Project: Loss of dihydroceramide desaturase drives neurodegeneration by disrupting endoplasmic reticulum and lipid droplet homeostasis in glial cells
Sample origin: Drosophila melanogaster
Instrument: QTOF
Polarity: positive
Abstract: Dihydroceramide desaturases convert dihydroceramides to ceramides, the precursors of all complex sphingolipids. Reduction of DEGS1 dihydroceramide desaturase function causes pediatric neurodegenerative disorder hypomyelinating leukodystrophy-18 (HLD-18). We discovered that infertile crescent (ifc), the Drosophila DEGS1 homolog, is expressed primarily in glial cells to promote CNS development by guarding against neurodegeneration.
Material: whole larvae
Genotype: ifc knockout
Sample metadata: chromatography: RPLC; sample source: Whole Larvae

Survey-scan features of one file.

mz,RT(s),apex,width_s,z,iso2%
352.218,108,2.5e3,4,-,-
414.321,108,1.4e3,5,-,-
322.213,108,2.3e3,4,-,-
123.088,108,2.2e3,25,-,-
131.111,108,2.2e3,16,-,-
87.080,109,1.6e3,7,-,-
151.097,109,4.5e3,4,-,-
259.131,109,3.5e3,6,-,-
218.211,109,3.1e3,4,-,-
359.256,109,1.5e3,5,-,-
226.180,110,8.7e3,4,-,-
282.147,110,7.6e3,3,1,-
229.143,110,6.8e3,4,1,-
266.173,110,6.4e3,4,-,-
244.191,110,5.8e3,4,1,-
224.186,110,3.8e3,3,-,-
83.084,110,1.8e3,6,-,-
198.185,110,1.6e3,4,-,-
101.097,110,1.5e3,4,-,-
245.115,110,4.8e3,4,-,-
393.311,110,3.0e3,4,1,-
145.122,110,2.4e3,5,-,-
288.228,110,1.7e3,4,-,-
107.071,111,9.1e3,4,-,-
185.115,111,7.5e3,3,1,-
430.317,111,5.8e3,4,1,-
348.275,111,4.2e3,5,1,-
85.076,111,3.0e3,26,-,-
55.054,111,1.9e3,5,-,-
320.247,111,1.7e3,11,-,-
238.121,111,1.4e3,10,-,-
171.102,111,3.8e3,5,-,-
334.259,111,2.1e3,5,-,-
291.191,111,1.7e3,6,-,-
293.196,112,6.2e3,4,1,-
315.178,112,5.9e3,4,1,-
55.018,112,4.9e3,4,-,-
310.223,112,4.2e3,5,1,-
57.033,112,3.0e3,5,-,-
331.152,112,2.7e3,5,-,-
315.084,112,2.5e3,3,-,-
299.111,112,2.5e3,4,-,-
157.050,112,2.1e3,3,-,-
232.101,112,1.9e3,4,-,-
382.280,112,4.3e3,5,1,-
389.251,112,4.1e3,5,1,-
277.130,112,2.3e3,4,-,-
405.226,112,2.0e3,5,-,-
137.045,112,2.0e3,2,-,-
387.235,112,1.6e3,5,-,-
171.149,113,5.8e3,3,-,-
367.269,113,3.3e3,5,1,-
1016.598,113,1.6e3,4,-,-
1033.522,114,7.3e3,4,2,-
115.076,114,4.7e3,6,-,-
97.075,114,3.1e3,33,-,-
271.151,114,2.9e3,4,-,-
287.183,114,1.8e3,5,-,-
1025.535,115,9.7e3,4,2,-
334.215,115,2.2e3,8,-,-
475.280,115,1.6e3,4,-,-
335.217,115,1.4e3,5,-,-
425.137,116,2.2e3,4,-,-
1016.697,116,1.9e3,3,-,-
329.137,116,4.9e3,4,1,-
308.207,116,3.3e3,5,-,-
416.337,116,2.8e3,5,1,-
324.229,116,2.1e3,7,-,-
445.235,116,1.5e3,3,-,-
1162.184,116,1.4e3,12,-,-
239.225,117,5.7e3,23,-,-
313.162,117,4.7e3,4,1,-
291.182,117,3.1e3,3,-,-
387.181,117,2.5e3,5,1,-
101.068,117,1.5e3,6,-,-
158.088,118,2.2e3,16,-,-
211.170,118,1.8e3,5,-,-
189.112,118,8.6e3,5,1,-
440.322,118,4.4e3,4,-,-
217.998,118,3.4e3,8,-,-
265.185,118,2.9e3,3,-,-
73.028,118,2.6e3,4,-,-
95.085,118,2.6e3,7,-,-
1162.561,118,1.4e3,13,-,-
250.178,119,2.7e3,9,-,-
373.221,119,2.1e3,4,-,-
351.238,119,1.4e3,6,-,-
1162.436,119,1.4e3,31,-,-
369.262,119,1.4e3,7,-,-
239.127,120,6.4e3,4,1,-
368.265,120,5.3e3,4,-,-
277.084,120,5.0e3,4,1,-
241.222,120,2.6e3,12,-,-
193.157,120,1.8e3,4,-,-
374.185,120,1.7e3,5,-,-
358.210,120,1.6e3,3,-,-
228.196,120,9.2e3,7,-,-
340.267,120,3.2e3,5,-,-
105.034,120,2.9e3,5,-,-
266.153,120,2.7e3,9,-,-
